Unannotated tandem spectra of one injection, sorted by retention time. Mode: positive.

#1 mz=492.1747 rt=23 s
102.0553 4
104.0529 33
113.0334 4
130.0483 13
133.0310 46
137.0462 6
147.0783 10
148.0601 13
148.0961 4
150.0579 100
151.0599 8
152.0554 7
365.0983 4

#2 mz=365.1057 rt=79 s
149.0222 11
203.0482 5
365.1056 100

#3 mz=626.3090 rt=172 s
478.9923 5
541.0098 14
559.0186 4
622.0311 7
623.0317 100
624.0342 26

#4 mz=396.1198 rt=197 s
243.0869 10
335.0691 3
349.0806 5
377.1472 7
393.2101 100
394.2133 42

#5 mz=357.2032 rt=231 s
91.0543 12
112.0852 7
115.0876 4
119.0501 20
123.0427 5
136.0752 100
137.0805 7
185.1034 6
239.1498 19
256.1782 5
274.1865 4
275.1494 9
321.1563 7
338.1845 6

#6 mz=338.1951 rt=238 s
89.0587 47
123.0419 25
133.0851 64
139.0493 18
152.0613 22
161.0638 38
163.0267 39
174.0742 37
177.1133 28
181.0334 19
189.0400 23
196.0860 66
207.0544 93
227.1002 29
233.0694 39
240.1068 18
251.0798 100
277.0930 84
293.1403 19
315.1575 81
315.6604 28
321.1230 32

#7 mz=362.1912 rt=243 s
89.0595 49
133.0870 44
207.0553 20
240.1154 18
251.0788 20
359.6841 54
362.1918 100

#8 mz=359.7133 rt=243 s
89.0578 100
133.0861 86
139.0485 38
144.0789 32
163.0276 39
177.1125 46
205.0937 34
207.0518 67
251.0782 46
277.0932 40
321.1249 32

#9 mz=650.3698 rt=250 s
129.1016 5
136.0757 45
137.0796 5
147.1113 4
198.1237 5
226.1179 25
226.1540 4
227.1230 5
233.0917 19
234.0957 3
243.1368 6
244.1657 37
245.1688 3
250.1195 20
251.1210 5
261.0882 14
262.0901 3
278.1129 100
279.1164 17
332.1568 7
339.2032 18
343.2359 4
371.1928 5
377.1812 10
440.2579 4
455.2892 3
462.2811 17
462.7870 10
468.2460 37
469.2463 6
511.8156 4
553.3426 5
567.3137 5
581.3331 22
582.3334 8
585.3604 4

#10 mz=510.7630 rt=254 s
70.0660 4
84.0819 5
104.0510 3
129.1017 20
132.0826 4
144.0786 6
145.0574 5
146.0592 24
159.0920 22
160.0949 3
183.1503 17
185.0961 4
185.1233 4
186.1258 6
188.0716 100
189.0750 18
203.1023 4
205.0980 27
206.1002 4
211.1435 8
255.1472 4
273.1571 11
311.1710 4
318.1830 7
338.1819 8
356.1937 8
370.2097 4
374.2008 8
404.1955 6
413.2159 4
415.2367 4
457.2386 6
475.2499 8
476.2497 5
487.2379 4
505.2401 3

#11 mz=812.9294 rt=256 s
70.0655 12
159.0932 6
183.1491 100
184.1521 12
188.0700 16
205.0960 13
211.1437 45
212.1472 6
268.1640 11
284.1225 30
318.1820 18
355.1983 8
369.2101 8
397.2040 13
415.2331 52
416.2366 17
442.7286 6
484.2426 5
492.2529 6
496.2772 8
598.2848 7
625.3194 12
634.3251 8
642.3409 10
643.3484 6
657.3189 6
693.8628 7
707.3594 8
707.8565 8
708.3570 8
739.8965 5
809.3996 64
809.9019 97
810.3996 57
810.9049 21
811.4059 8

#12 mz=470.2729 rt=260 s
89.0596 68
117.0874 12
124.0789 15
133.0853 100
144.0748 29
166.0883 19
177.1098 61
188.0697 12
447.2340 13

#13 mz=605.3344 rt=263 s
129.0656 6
136.0745 5
171.0765 4
172.0722 7
186.0871 5
188.1026 7
199.0707 4
216.0976 100
217.1012 10
233.1278 12
234.1319 4
239.1503 5
242.1131 7
259.1411 4
261.1234 16
262.1261 3
287.1349 88
288.1371 12
295.1653 4
355.1989 6
360.1889 5
372.2278 4
402.2141 5
405.7283 5
406.2277 3
434.2404 5
451.2695 3
499.2660 5
516.2912 4
550.3322 4

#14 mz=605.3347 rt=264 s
129.0665 10
136.0751 4
171.0773 5
172.0711 5
186.0876 4
188.1024 8
199.0706 5
216.0973 100
217.1001 10
233.1285 15
235.1429 4
239.1499 4
242.1134 6
259.1389 4
261.1229 15
287.1349 93
288.1375 13
355.2000 8
360.1931 4
372.2215 4
400.2208 5
402.2146 3
405.7270 6
406.2290 4
434.2383 4
451.2679 4
499.2687 5
516.2930 7
550.3306 3

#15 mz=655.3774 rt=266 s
87.0430 9
89.0598 56
99.0406 9
113.0582 9
133.0856 100
134.0852 8
137.0598 9
155.0686 13
177.1125 40
199.0975 8
221.1389 8
239.1491 10
243.1254 9
287.1509 7
305.1501 7
331.1790 17
349.1870 7
437.2370 18
463.2519 7
525.2960 9
569.3121 10
622.0228 7
652.3446 10
652.8467 9
653.3462 10

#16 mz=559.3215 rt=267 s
72.0812 12
86.0947 25
120.0792 7
166.0855 5
175.1188 5
183.1123 5
185.1638 100
186.1694 8
199.0701 6
200.1333 5
213.1588 30
214.1636 8
216.1002 11
226.0830 8
228.1357 24
244.0924 20
253.1635 7
288.2007 8
305.1605 13
322.1867 22
323.1923 6
327.1964 7
341.1077 6
341.2127 5
357.1864 6
358.1365 17
409.1733 7
435.2746 19
436.2200 6
445.2353 5
454.1971 6
471.2155 16
509.7906 7
515.3310 8
548.3585 16
549.3622 7

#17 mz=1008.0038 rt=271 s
183.1513 19
211.1434 20
212.1049 11
212.1490 6
325.1868 23
415.2341 51
416.2356 18
417.2445 7
422.2433 6
507.3185 6
535.3295 7
546.2725 8
845.4081 6
845.9068 6
846.4227 8
905.9623 8
906.4600 7
950.9626 7
951.4465 7
999.4812 7
1007.9939 100

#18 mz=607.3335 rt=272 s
70.0659 4
133.0611 5
136.0758 17
137.0782 5
155.0804 14
156.0829 4
183.1492 11
185.1643 14
211.1453 5
213.0872 11
213.1605 8
214.1633 3
217.1340 9
230.1131 100
231.1176 8
232.1167 3
233.1297 4
240.1712 4
245.1265 13
252.1330 13
261.1272 6
310.2144 3
337.2261 23
338.2284 9
358.2125 3
365.2189 17
366.2212 5
367.2303 4
376.2195 5
388.1823 4
399.2011 4
408.1961 5
512.2875 4
581.3442 4
594.3234 5

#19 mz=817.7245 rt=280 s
86.0978 7
133.0868 12
146.0613 10
159.0914 15
183.1494 71
184.1099 8
184.1532 8
188.0701 100
189.0730 21
205.0968 52
206.0994 15
207.1121 94
208.1143 9
211.1463 42
212.1029 41
235.1074 50
236.1109 13
244.1290 66
245.1331 14
288.1546 12
309.1561 16
318.1796 18
322.1417 8
337.2223 8
365.2175 8
415.2330 56
416.2355 13
419.1582 18
422.2427 15
437.1676 65
438.1692 16
522.2542 27
532.2449 13
550.2521 26
551.2581 7
761.3386 9

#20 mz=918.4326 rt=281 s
129.1018 20
133.0869 12
177.1095 8
195.0893 7
203.0512 6
393.1848 17
437.2318 8
521.2418 9
843.4018 20
843.9099 12
844.4132 7
908.9243 9
916.5047 6
918.4290 100

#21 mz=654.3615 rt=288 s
120.0803 61
121.0836 7
133.0877 10
143.1151 6
169.0966 8
171.1119 6
175.1201 13
177.1079 5
199.1130 6
217.1324 21
218.1349 7
219.1499 92
220.1546 14
227.1044 23
245.1285 13
247.1437 100
248.1465 18
305.1653 5
318.1791 6
324.1799 6
326.1701 22
346.2142 40
347.2178 8
397.7104 8
417.2543 7
421.2557 10
446.2427 17
446.7415 14
473.2380 5
481.7708 6
482.2612 5
570.3024 6
630.3235 8
631.3285 5
647.3544 40
648.3550 11

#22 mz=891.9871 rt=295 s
150.0582 10
197.1285 19
199.1072 15
227.1041 65
230.1143 44
249.1260 21
292.1336 26
296.1983 43
298.1795 12
326.1709 38
327.1737 10
331.1632 43
342.1826 13
395.2636 26
397.2449 16
421.1724 19
430.2300 16
455.2664 22
472.2946 11
475.2238 80
476.2259 17
477.2279 12
496.3135 17
527.2857 14
583.3271 85
584.3298 22
603.2805 10
608.3401 13
609.3377 11
626.3528 37
627.3611 11
707.4098 33
708.4083 22
725.4203 100
726.4271 44
809.4260 11

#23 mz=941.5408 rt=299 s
136.0762 39
169.1333 11
181.0983 24
183.1500 8
197.1287 10
211.1445 16
231.1713 16
258.1086 13
264.1363 8
275.1036 13
292.1299 73
293.1330 13
310.2143 9
324.2301 6
421.1735 59
422.1743 16
441.3099 33
442.3141 10
615.8714 11
616.3762 7
617.2917 12
672.4183 7
730.3817 20
730.9543 20
731.3861 8
731.4626 14
731.9579 7
769.4119 6
787.4055 6
825.9521 13
826.4612 15
826.9579 10
882.5007 10
882.9963 11
883.5009 9
941.5403 100

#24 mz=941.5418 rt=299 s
136.0764 51
169.1348 16
181.0986 35
183.1513 11
197.1289 13
211.1448 17
231.1706 20
258.1106 14
264.1366 11
275.1046 18
292.1311 100
293.1351 16
310.2130 11
324.2292 15
421.1736 81
422.1771 20
441.3108 30
442.3117 9
518.2305 8
615.8752 15
617.2964 15
672.4137 8
730.3822 21
730.9569 23
731.3812 11
731.4608 14
731.9539 8
769.4174 8
787.4016 8
795.9783 8
825.9571 19
826.4614 17
826.9681 9
882.5017 15
883.0005 15
941.5406 98

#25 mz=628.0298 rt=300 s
70.0667 12
86.0966 45
118.0878 10
136.0770 100
137.0782 17
147.0459 11
169.1350 31
181.0982 73
183.1500 25
197.1309 11
211.1478 17
213.1584 9
230.1141 11
231.1727 33
258.1084 20
264.1361 12
275.1046 17
292.1318 80
293.1360 19
310.2104 14
338.1355 8
398.7531 11
404.1447 10
421.1720 36
421.2467 8
422.1757 11
447.2756 8
461.2762 20
510.8084 11
511.3025 8
518.2277 11
559.8334 8
615.8766 7
616.3862 8
617.2944 10
625.0415 18

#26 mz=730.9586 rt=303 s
70.0663 10
86.0970 11
169.1347 100
170.1373 6
183.1511 10
197.1298 56
198.1336 8
211.1465 9
231.1728 21
254.1525 4
310.2156 13
311.2156 4
324.2312 6
367.2366 12
388.7458 6
404.7339 5
441.3134 11
461.2730 5
496.8109 5
497.3118 4
510.8067 24
511.3078 11
511.8121 6
545.3345 4
559.3341 27
559.8340 17
560.3373 6
601.8807 8
602.3836 4
615.8762 27
616.3798 21
616.8779 10
672.4143 15
672.9240 10
673.4220 7
730.9548 36

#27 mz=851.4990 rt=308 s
70.0665 9
86.0988 10
169.1341 61
183.1512 23
197.1286 12
211.1444 30
231.1726 52
324.2303 16
338.1374 47
339.1454 12
409.2124 57
410.2175 9
437.2057 100
438.2094 21
441.3109 37
442.3169 7
461.2761 8
517.8183 9
518.3192 7
522.2949 7
550.2897 35
551.2936 14
559.3378 8
607.3120 15
615.8752 9
630.8447 9
631.3494 12
679.3670 8
679.8725 7
683.4056 8
711.3990 15
731.4630 7
735.9188 12
736.4109 8
792.4522 9
792.9572 8

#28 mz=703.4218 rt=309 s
86.0977 69
118.0850 11
136.0770 99
169.1346 31
181.0994 32
183.1523 31
197.1306 18
199.1823 100
211.1465 31
227.1773 86
228.1800 17
230.1162 13
231.1724 90
232.1768 12
249.1623 15
258.1117 43
292.1317 87
293.1397 14
310.2159 18
355.1658 13
390.2427 39
391.2466 11
405.2138 13
407.2691 20
421.1796 40
422.1746 13
467.2712 12
518.3006 31
534.2643 22
559.3379 11
619.3469 15
630.3282 11
644.0167 11
647.3496 64
648.3495 22
654.3771 19

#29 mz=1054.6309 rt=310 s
136.0770 20
199.1817 14
211.1452 9
227.1771 30
231.1725 11
258.1110 13
292.1324 32
324.2327 9
356.2213 6
390.2434 17
405.2164 8
407.2673 8
421.1760 25
422.1810 7
441.3105 30
442.3125 10
518.3018 20
519.3036 9
534.2609 15
619.3511 11
647.3464 59
648.3484 20
730.9608 9
731.4594 8
843.4676 14
939.0457 10
939.5476 13
940.0465 7
941.5483 6
956.5555 15
957.5581 6
995.5900 9
996.0908 12
996.5912 8
1013.5768 6
1054.6305 100

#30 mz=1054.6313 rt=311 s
136.0770 26
181.0981 7
199.1826 19
211.1459 10
227.1783 40
231.1722 11
258.1108 19
292.1330 40
293.1363 7
324.2319 7
390.2416 18
405.2187 10
407.2705 12
421.1759 39
422.1819 9
441.3122 37
442.3138 8
518.3036 26
519.3041 8
534.2616 18
619.3533 14
647.3471 67
648.3486 23
730.9587 11
731.4643 8
843.4711 13
898.5568 7
939.0461 13
939.5511 11
940.0521 8
941.5463 8
956.5566 15
957.5573 7
995.5889 11
996.0925 9
1054.6307 100

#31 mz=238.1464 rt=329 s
108.0813 3
109.0681 6
121.0890 3
136.1134 25
137.0965 3
148.0771 14
149.0817 4
178.1244 100
179.1279 5
238.1440 15

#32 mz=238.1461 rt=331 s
91.0553 6
109.0673 9
109.1041 4
119.0869 7
121.0893 5
136.1139 20
137.1034 6
148.0748 13
178.1235 100
179.1260 6
238.1446 7

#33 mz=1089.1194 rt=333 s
136.0799 7
197.1279 12
213.1611 7
226.1205 9
244.1674 19
245.1282 9
296.2002 10
340.1638 15
341.1693 9
367.2730 8
376.2219 7
395.2647 10
425.2533 9
440.2546 7
453.2508 25
523.2894 9
541.2974 18
542.3026 13
566.3300 20
583.3206 18
613.3431 10
721.4014 8
726.9039 100
727.4081 63
727.9110 42
737.4349 10
776.4605 8
836.4868 11
870.4758 15
926.5122 18
927.0101 11
927.5117 7
935.5647 17
936.5660 11
988.5588 14
989.5605 7

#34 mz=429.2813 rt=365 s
133.0682 7
135.0778 2
387.2347 11
388.2489 3
429.2848 100

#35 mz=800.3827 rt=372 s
92.0497 3
122.0583 4
134.0566 3
140.0712 4
152.0718 19
170.0818 5
188.0921 9
220.0405 12
294.0731 8
299.0503 3
324.0854 3
335.2589 74
336.2630 21
350.1453 6
476.2756 6
536.2762 17
554.2872 100
555.2908 31
556.2890 7
566.2897 4
584.2950 12
585.2985 5
602.3063 10
603.3123 5
764.3578 6
782.3785 4
783.3806 4
800.3868 7

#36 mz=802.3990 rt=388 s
122.0602 6
134.0612 4
140.0702 9
152.0704 23
170.0808 5
188.0920 8
220.0362 9
294.0730 8
337.2742 95
338.2781 23
350.1456 5
478.2924 6
538.2939 18
539.2979 6
556.3032 100
557.3068 33
558.3084 5
568.3069 3
586.3141 16
587.3174 7
604.3232 11
605.3258 4
766.3799 7
767.3832 3
784.3916 3
802.4005 8

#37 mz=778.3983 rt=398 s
122.0592 7
140.0699 4
152.0710 22
170.0809 3
188.0912 10
206.1000 3
220.0350 6
294.0730 5
313.2736 70
314.2791 16
365.1093 5
368.1549 3
437.1964 5
454.2970 6
514.2946 18
515.3026 6
532.3037 100
533.3068 27
534.3079 5
544.3064 5
562.3129 18
563.3149 6
580.3254 10
581.3273 4
598.3350 4
742.3758 6
760.3898 5
778.3958 8

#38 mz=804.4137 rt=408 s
104.1088 8
122.0607 5
140.0681 8
152.0699 9
170.0801 8
184.0760 4
188.0932 4
206.1007 3
220.0365 13
294.0733 10
339.2897 83
340.2947 26
350.1502 3
368.1526 4
480.3135 4
483.2495 17
484.2484 4
540.3036 16
541.3117 9
542.3205 27
543.3303 7
558.3187 100
559.3227 36
560.3215 6
570.3235 4
588.3280 15
589.3373 3
606.3422 9
786.3967 6
804.4125 9

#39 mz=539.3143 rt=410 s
86.0964 5
104.1069 33
146.9825 17
184.0740 10
195.0906 3
337.2752 17
439.2204 7
473.1899 5
483.2474 100
484.2506 16
485.2601 3

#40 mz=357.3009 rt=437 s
105.0320 100
106.0816 31
121.1009 40
163.0737 59
338.3402 68

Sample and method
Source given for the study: food metagenome
Instrument: maXis
Extract: ethanol-water (9:1)
Method: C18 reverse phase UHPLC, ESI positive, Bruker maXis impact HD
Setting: liquid
Material: Infant_formula_NFS
Food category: food_source_plant
Data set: GFOP - Food - Beverage - Data set 1
Keywords: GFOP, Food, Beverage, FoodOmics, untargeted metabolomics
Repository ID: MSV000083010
